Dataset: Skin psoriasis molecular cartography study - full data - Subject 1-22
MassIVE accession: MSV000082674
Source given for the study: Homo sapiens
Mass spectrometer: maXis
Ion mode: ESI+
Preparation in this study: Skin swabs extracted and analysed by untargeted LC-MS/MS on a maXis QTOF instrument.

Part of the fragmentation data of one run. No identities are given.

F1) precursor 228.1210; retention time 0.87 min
mz: 85.0992, 93.0723, 105.0346, 110.0579, 118.0810, 127.1130, 139.0489, 149.0574, 149.1314, 150.0664, 151.1111, 153.0909, 154.0585, 165.0511, 169.1226, 175.1134, 183.1116, 195.2379, 206.0366, 209.0792, 209.1141, 209.1529, 211.0961, 211.1357, 212.0981, 213.1073, 217.1109, 228.1205
Relative: 5, 4, 5, 4, 4, 4, 5, 36, 4, 4, 12, 4, 4, 3, 5, 4, 18, 4, 4, 8, 4, 18, 28, 6, 8, 5, 5, 100

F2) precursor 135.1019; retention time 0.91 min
mz: 89.0599, 98.0657, 115.9992, 116.9705, 117.0961, 135.1039
Relative: 16, 13, 10, 19, 5, 100

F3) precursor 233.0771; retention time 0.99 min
mz: 95.0848, 99.0427, 107.0512, 113.0962, 123.0806, 133.0600, 137.1348, 138.0988, 153.0876, 155.1161, 181.0875, 187.1088, 198.0338, 198.1188, 199.0986, 199.1330, 200.0994, 205.0093, 205.0346, 207.0326, 215.1065, 215.1274, 217.0764, 217.1120, 217.1343, 218.1115, 223.0662, 233.0779
Relative: 11, 9, 8, 5, 12, 6, 8, 8, 8, 12, 19, 8, 5, 7, 30, 9, 6, 7, 7, 6, 5, 10, 11, 15, 12, 11, 9, 100

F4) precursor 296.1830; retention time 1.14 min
mz: 114.0909, 122.1066, 136.0724, 143.0980, 165.0868, 169.1123, 180.0640, 181.0787, 183.0978, 184.1083, 193.0787, 227.0242
Relative: 8, 3, 5, 3, 6, 3, 3, 5, 100, 13, 4, 4

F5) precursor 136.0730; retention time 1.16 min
mz: 74.9564, 76.8785, 91.0754, 117.0974, 117.9673, 131.9778, 136.0725
Relative: 11, 7, 5, 11, 6, 7, 100

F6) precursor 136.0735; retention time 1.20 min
mz: 79.0618, 89.0554, 107.0712, 113.9676, 116.9609, 117.0896, 117.9672, 118.0907, 119.0468, 124.0575, 136.0742
Relative: 6, 9, 6, 4, 4, 10, 8, 7, 11, 10, 100

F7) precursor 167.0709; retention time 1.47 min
mz: 91.0618, 99.0419, 107.0485, 109.0687, 109.0989, 110.0662, 115.9629, 120.0806, 121.0943, 123.0497, 124.0498, 131.0855, 131.9457, 141.0583, 148.9757, 149.0587, 149.0863, 150.0613, 151.0903, 155.0356, 167.0701
Relative: 13, 10, 24, 13, 9, 12, 13, 13, 12, 19, 27, 10, 9, 16, 8, 9, 11, 7, 19, 11, 100

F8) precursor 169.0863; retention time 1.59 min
mz: 82.0715, 105.0694, 107.0849, 109.0625, 123.0787, 126.0318, 132.9565, 141.0542, 151.0811, 152.0744, 153.0554, 156.0433, 159.0631, 163.0719, 169.0877
Relative: 16, 11, 12, 20, 15, 27, 10, 13, 20, 13, 11, 15, 11, 15, 100

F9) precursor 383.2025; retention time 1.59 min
mz: 117.0909, 181.0838, 183.0996, 185.1148, 197.0752, 210.0384, 211.0953, 221.0791, 221.1123, 223.0945, 224.0972, 225.0646, 225.1113, 226.1196, 227.0885, 228.0840, 231.1553, 232.1205, 237.0466, 281.0384, 289.0593, 296.0983, 323.1907, 331.1078, 337.2751, 347.1519, 367.2589, 381.0047
Relative: 13, 36, 30, 8, 7, 10, 7, 9, 8, 100, 13, 6, 98, 13, 14, 6, 7, 8, 8, 6, 6, 10, 11, 8, 6, 6, 16, 6

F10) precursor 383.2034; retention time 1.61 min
mz: 87.0400, 101.0988, 181.0845, 183.0996, 184.1032, 195.0580, 207.0966, 209.0856, 213.1050, 221.0408, 223.0920, 224.0932, 225.0710, 225.1105, 225.1535, 226.1118, 227.0889, 233.1777, 234.1827, 243.1375, 261.0397, 280.0688, 315.1230, 323.1143, 328.8315, 341.0826, 367.2653, 381.1440
Relative: 8, 8, 20, 60, 6, 7, 15, 8, 8, 15, 100, 18, 10, 88, 13, 11, 13, 6, 7, 6, 8, 8, 9, 7, 10, 7, 27, 7

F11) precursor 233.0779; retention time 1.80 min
mz: 95.0855, 113.0652, 119.0827, 153.0840, 157.0835, 163.1434, 169.0843, 171.0991, 173.0785, 173.0964, 179.1083, 188.0848, 199.0974, 199.1391, 207.0570, 215.0955, 217.1008, 217.1409, 223.0029, 233.0815
Relative: 10, 6, 9, 6, 10, 8, 5, 7, 6, 8, 10, 6, 13, 9, 5, 20, 18, 12, 5, 100

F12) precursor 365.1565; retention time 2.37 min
mz: 99.0442, 101.0557, 109.0675, 112.0901, 139.0409, 152.0609, 157.1277, 161.1407, 167.0714, 167.1070, 185.0823, 231.1121, 234.0911, 259.1692, 271.0626, 271.1886, 291.0359, 294.1783, 301.1321, 313.0721, 325.1538, 329.0880, 345.1369, 348.1194, 349.0906, 349.2596, 363.1589, 365.1573
Relative: 2, 2, 2, 2, 2, 2, 2, 2, 10, 2, 6, 2, 2, 2, 2, 2, 2, 2, 2, 2, 2, 2, 3, 2, 2, 4, 9, 100
